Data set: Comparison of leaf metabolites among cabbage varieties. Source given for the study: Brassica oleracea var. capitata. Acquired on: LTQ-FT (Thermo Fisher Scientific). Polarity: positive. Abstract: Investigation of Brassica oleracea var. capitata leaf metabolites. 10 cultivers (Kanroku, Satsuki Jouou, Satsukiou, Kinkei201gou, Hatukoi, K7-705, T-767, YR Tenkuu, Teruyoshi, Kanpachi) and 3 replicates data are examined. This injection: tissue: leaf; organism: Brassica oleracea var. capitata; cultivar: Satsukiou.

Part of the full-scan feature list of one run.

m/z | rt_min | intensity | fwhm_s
1118.763 | 16.08 | 5.9e3 | 26
392.144 | 16.11 | 4.0e4 | 12
392.138 | 16.11 | 3.2e4 | 12
1124.680 | 16.11 | 2.5e4 | 129
612.289 | 16.11 | 7.3e3 | 26
235.173 | 16.11 | 5.6e3 | 35
532.159 | 16.16 | 1.9e4 | 10
1140.655 | 16.16 | 1.0e4 | 30
812.418 | 16.19 | 1.1e4 | 61
391.284 | 16.19 | 9.8e3 | 30
818.397 | 16.19 | 8.1e3 | 16
249.206 | 16.22 | 1.9e4 | 14
342.176 | 16.25 | 4.9e4 | 10
325.149 | 16.25 | 1.3e4 | 8
267.235 | 16.25 | 7.4e3 | 19
540.593 | 16.25 | 6.0e3 | 53
611.263 | 16.25 | 5.9e3 | 73
294.264 | 16.28 | 1.1e4 | 21
607.264 | 16.28 | 1.0e4 | 62
391.284 | 16.28 | 9.0e3 | 40
342.172 | 16.28 | 7.9e3 | 8
379.043 | 16.28 | 6.9e3 | 64
1139.651 | 16.32 | 1.6e4 | 93
195.088 | 16.32 | 7.7e3 | 29
1123.677 | 16.35 | 3.7e4 | 100
1119.649 | 16.35 | 1.0e4 | 88
657.265 | 16.35 | 6.0e3 | 11
274.006 | 16.40 | 6.6e3 | 10
1118.766 | 16.40 | 6.2e3 | 25
551.351 | 16.43 | 2.6e4 | 107
495.114 | 16.43 | 1.5e4 | 35
224.185 | 16.43 | 1.3e4 | 14
834.407 | 16.43 | 8.7e3 | 18
142.097 | 16.46 | 7.6e3 | 14
382.029 | 16.49 | 2.2e4 | 40
267.236 | 16.49 | 8.2e3 | 39
448.180 | 16.52 | 2.6e4 | 9
448.200 | 16.52 | 1.5e4 | 7
493.117 | 16.52 | 1.2e4 | 45
198.185 | 16.52 | 1.2e4 | 60
987.938 | 16.52 | 5.7e3 | 11
448.206 | 16.52 | 5.5e3 | 9
425.065 | 16.55 | 1.4e4 | 13
376.042 | 16.57 | 3.3e4 | 33
987.462 | 16.57 | 2.9e4 | 11
496.054 | 16.57 | 1.1e4 | 13
810.453 | 16.57 | 8.1e3 | 126
726.210 | 16.57 | 7.8e3 | 11
963.376 | 16.62 | 3.8e4 | 13
709.197 | 16.62 | 3.5e4 | 10
733.155 | 16.62 | 2.0e4 | 11
372.125 | 16.62 | 1.3e4 | 11
1080.320 | 16.62 | 1.3e4 | 10
372.120 | 16.62 | 1.0e4 | 15
963.316 | 16.62 | 6.4e3 | 17
294.264 | 16.65 | 1.1e4 | 13
309.997 | 16.65 | 1.0e4 | 50
324.207 | 16.68 | 1.1e4 | 18
235.176 | 16.71 | 4.0e4 | 62
249.206 | 16.71 | 1.6e4 | 27
610.305 | 16.71 | 7.5e3 | 30
640.287 | 16.71 | 6.0e3 | 18
552.355 | 16.74 | 5.8e3 | 13
641.270 | 16.77 | 1.1e4 | 20
235.173 | 16.77 | 5.8e3 | 38
294.263 | 16.80 | 1.2e4 | 13
199.029 | 16.80 | 7.6e3 | 14
470.356 | 16.85 | 2.1e4 | 16
610.211 | 16.85 | 1.5e4 | 16
1140.654 | 16.85 | 8.1e3 | 11
810.373 | 16.88 | 3.7e4 | 402
1118.643 | 16.88 | 1.2e4 | 27
1121.729 | 16.88 | 1.1e4 | 28
540.946 | 16.91 | 2.8e4 | 28
1146.753 | 16.94 | 2.2e4 | 18
199.029 | 16.94 | 7.1e3 | 10
224.185 | 16.98 | 1.4e4 | 22
1119.653 | 16.98 | 1.1e4 | 25
376.042 | 17.01 | 3.5e4 | 52
371.106 | 17.04 | 2.9e4 | 7
1034.946 | 17.09 | 2.9e4 | 22
555.053 | 17.09 | 2.9e4 | 22
485.117 | 17.09 | 2.4e4 | 12
466.069 | 17.09 | 8.0e3 | 16
914.134 | 17.12 | 2.0e4 | 14
857.229 | 17.12 | 1.7e4 | 7
239.212 | 17.12 | 8.6e3 | 16
205.094 | 17.15 | 4.7e4 | 12
1185.278 | 17.15 | 4.0e4 | 11
246.122 | 17.15 | 3.7e4 | 12
498.169 | 17.15 | 3.4e4 | 14
1282.261 | 17.15 | 3.0e4 | 14
654.175 | 17.15 | 2.3e4 | 7
1495.815 | 17.15 | 2.2e4 | 30
857.199 | 17.15 | 2.0e4 | 7
246.119 | 17.15 | 1.9e4 | 14
957.107 | 17.15 | 1.5e4 | 14
198.185 | 17.15 | 1.5e4 | 51
324.207 | 17.15 | 1.5e4 | 28
1101.766 | 17.15 | 1.2e4 | 19
